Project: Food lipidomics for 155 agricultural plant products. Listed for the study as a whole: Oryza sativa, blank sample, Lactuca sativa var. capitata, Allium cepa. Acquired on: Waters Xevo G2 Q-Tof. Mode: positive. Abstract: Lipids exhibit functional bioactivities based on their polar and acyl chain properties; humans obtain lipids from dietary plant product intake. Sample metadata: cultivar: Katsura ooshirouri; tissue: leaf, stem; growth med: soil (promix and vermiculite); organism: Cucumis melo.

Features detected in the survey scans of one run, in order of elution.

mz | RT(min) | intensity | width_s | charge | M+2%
896.6973 | 5.83 | 9.5e2 | 6 | - | -
341.3041 | 5.83 | 4.0e2 | 7 | - | -
169.1333 | 5.85 | 1.3e3 | 15 | - | -
870.6053 | 5.85 | 1.0e3 | 9 | - | -
845.7077 | 5.85 | 5.3e2 | 4 | - | -
991.6083 | 5.87 | 7.5e2 | 7 | - | -
1058.7240 | 5.87 | 6.7e2 | 4 | - | -
1094.8232 | 5.87 | 6.5e2 | 6 | - | -
597.4716 | 5.87 | 6.4e2 | 4 | - | -
796.6463 | 5.87 | 5.8e2 | 4 | - | -
785.6441 | 5.87 | 4.8e2 | 6 | - | -
642.6100 | 5.87 | 4.2e2 | 8 | - | -
156.1382 | 5.87 | 3.0e2 | 11 | - | -
170.1292 | 5.88 | 1.1e3 | 46 | - | -
689.4892 | 5.88 | 9.4e2 | 12 | - | -
802.6248 | 5.88 | 7.3e2 | 10 | - | -
395.3640 | 5.88 | 6.7e2 | 9 | - | -
716.5126 | 5.88 | 6.2e2 | 4 | - | -
783.5591 | 5.88 | 5.5e2 | 6 | - | -
782.5648 | 5.88 | 4.8e2 | 9 | - | -
1021.7850 | 5.88 | 4.5e2 | 5 | - | -
710.4582 | 5.88 | 3.6e2 | 4 | - | -
279.1573 | 5.88 | 3.2e2 | 9 | - | -
803.6309 | 5.89 | 7.4e2 | 7 | - | -
892.5152 | 5.89 | 7.0e2 | 13 | - | -
936.6045 | 5.89 | 4.5e2 | 4 | - | -
913.7545 | 5.89 | 4.4e2 | 10 | - | -
904.7024 | 5.89 | 4.0e2 | 4 | - | -
915.5606 | 5.89 | 3.8e2 | 6 | - | -
1055.7845 | 5.89 | 3.5e2 | 8 | - | -
579.5338 | 5.91 | 1.3e3 | 7 | - | -
758.2178 | 5.91 | 8.9e2 | 5 | - | -
149.0247 | 5.91 | 8.7e2 | 61 | - | -
892.5373 | 5.91 | 6.3e2 | 17 | - | -
570.4322 | 5.91 | 5.8e2 | 10 | - | -
713.4981 | 5.91 | 4.9e2 | 10 | - | -
577.5144 | 5.91 | 4.3e2 | 5 | - | -
1003.7509 | 5.93 | 1.4e3 | 6 | - | -
535.4252 | 5.93 | 1.0e3 | 7 | - | -
688.6161 | 5.93 | 7.5e2 | 6 | - | -
870.6184 | 5.93 | 7.0e2 | 22 | - | -
142.1209 | 5.93 | 4.4e2 | 13 | - | -
392.2818 | 5.93 | 3.4e2 | 11 | - | -
1004.7926 | 5.93 | 3.4e2 | 15 | - | -
901.5368 | 5.95 | 8.1e2 | 8 | - | -
425.2939 | 5.95 | 7.2e2 | 12 | - | -
907.5337 | 5.95 | 5.0e2 | 15 | - | -
183.1509 | 5.95 | 5.0e2 | 31 | - | -
915.7220 | 5.95 | 4.7e2 | 7 | - | -
803.5842 | 5.95 | 4.5e2 | 14 | - | -
889.5106 | 5.98 | 1.3e3 | 6 | - | -
784.5757 | 5.98 | 1.3e3 | 43 | - | -
826.6809 | 5.98 | 1.2e3 | 14 | - | -
887.5154 | 5.98 | 9.6e2 | 13 | - | -
814.6301 | 5.98 | 6.1e2 | 13 | - | -
450.3587 | 5.98 | 3.8e2 | 8 | - | -
1074.8182 | 5.98 | 3.1e2 | 11 | - | -
610.4671 | 6.01 | 4.8e2 | 12 | - | -
689.4727 | 6.01 | 3.0e2 | 11 | - | -
589.5211 | 6.03 | 1.2e3 | 4 | - | -
811.6976 | 6.03 | 1.1e3 | 6 | - | -
979.7539 | 6.03 | 8.9e2 | 8 | 1 | -
190.9587 | 6.03 | 7.6e2 | 45 | - | -
1072.8082 | 6.03 | 7.3e2 | 11 | - | -
853.6915 | 6.03 | 6.6e2 | 19 | - | -
839.7037 | 6.03 | 4.7e2 | 16 | - | -
203.1767 | 6.03 | 3.7e2 | 18 | - | -
908.5266 | 6.03 | 3.4e2 | 11 | - | -
796.6601 | 6.06 | 1.1e3 | 13 | - | -
787.5975 | 6.06 | 8.0e2 | 17 | - | -
898.7568 | 6.06 | 7.1e2 | 9 | - | -
171.1499 | 6.06 | 5.9e2 | 9 | - | -
177.1627 | 6.06 | 3.7e2 | 13 | - | -
784.5633 | 6.08 | 1.0e3 | 13 | - | -
787.5907 | 6.08 | 9.8e2 | 17 | - | -
129.0996 | 6.08 | 7.0e2 | 6 | - | -
786.6592 | 6.08 | 6.8e2 | 8 | - | -
899.7251 | 6.08 | 5.2e2 | 15 | - | -
870.5578 | 6.11 | 1.1e3 | 13 | - | -
363.2680 | 6.11 | 9.1e2 | 11 | - | -
765.5828 | 6.11 | 8.2e2 | 9 | - | -
128.1068 | 6.11 | 7.2e2 | 61 | - | -
977.7623 | 6.11 | 6.9e2 | 10 | - | -
1441.9096 | 6.11 | 4.1e2 | 10 | - | -
575.5051 | 6.11 | 3.6e2 | 8 | - | -
593.2738 | 6.14 | 1.2e3 | 9 | - | -
872.8172 | 6.14 | 1.1e3 | 9 | - | -
507.4755 | 6.14 | 9.8e2 | 20 | - | -
555.5401 | 6.14 | 9.5e2 | 11 | - | -
900.7287 | 6.14 | 5.4e2 | 8 | - | -
691.5104 | 6.14 | 5.0e2 | 24 | - | -
203.1829 | 6.14 | 3.4e2 | 28 | - | -
1458.9259 | 6.17 | 1.0e3 | 9 | - | -
846.6803 | 6.17 | 9.0e2 | 10 | - | -
838.6602 | 6.17 | 8.4e2 | 11 | - | -
907.5200 | 6.17 | 6.6e2 | 23 | - | -
691.4984 | 6.17 | 5.3e2 | 24 | - | -
573.4884 | 6.17 | 4.1e2 | 31 | - | -
812.6943 | 6.17 | 3.6e2 | 11 | - | -
190.9552 | 6.20 | 6.3e2 | 13 | - | -
